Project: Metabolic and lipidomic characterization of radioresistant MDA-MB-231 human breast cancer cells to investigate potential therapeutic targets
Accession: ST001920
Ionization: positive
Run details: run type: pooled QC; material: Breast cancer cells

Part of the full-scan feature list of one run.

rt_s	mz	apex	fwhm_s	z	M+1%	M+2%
112	578.4	4.5e4	4	-	-	-
112	761.9	3.8e4	1	-	-	-
112	507.6	5.8e4	3	1	50	-
112	787.5	8.9e4	1	-	-	-
112	784.9	4.0e4	15	-	-	-
113	563.3	4.2e4	5	-	-	-
113	1010.6	5.2e4	3	-	-	-
113	1012.3	8.9e4	13	-	-	-
113	804.0	5.8e4	9	-	-	-
113	761.6	5.1e4	4	-	-	-
113	820.3	4.0e4	3	-	-	-
113	801.5	5.7e4	4	-	-	-
113	762.4	4.4e4	10	-	-	-
113	1013.4	5.0e4	4	-	-	-
113	802.9	9.3e4	10	-	-	-
113	507.6	5.0e4	1	-	-	-
113	720.4	5.1e4	7	1	52	-
114	594.8	4.7e4	7	-	-	-
114	787.7	8.6e4	6	-	-	-
114	819.0	6.7e4	8	-	-	-
114	786.2	7.0e4	2	-	-	-
115	761.4	4.8e4	1	-	-	-
115	761.8	4.2e4	1	-	-	-
115	563.1	4.9e4	4	-	-	-
115	789.3	3.8e4	2	-	-	-
116	1011.4	1.3e5	8	-	-	-
116	1012.9	5.7e4	3	-	-	-
116	760.1	4.7e4	1	-	-	-
116	578.6	4.5e4	1	-	-	-
116	563.2	4.4e4	1	-	-	-
116	820.0	4.3e4	5	-	-	-
116	761.6	5.7e4	4	-	-	-
117	1013.4	5.2e4	4	-	-	-
117	820.0	4.1e4	8	-	-	-
117	820.3	3.8e4	2	-	-	-
117	787.9	9.1e4	8	-	-	-
118	761.1	5.9e4	3	1	74	25
118	732.6	5.9e4	9	-	-	-
118	1011.9	7.0e4	2	-	-	-
118	788.0	8.1e4	5	-	-	-
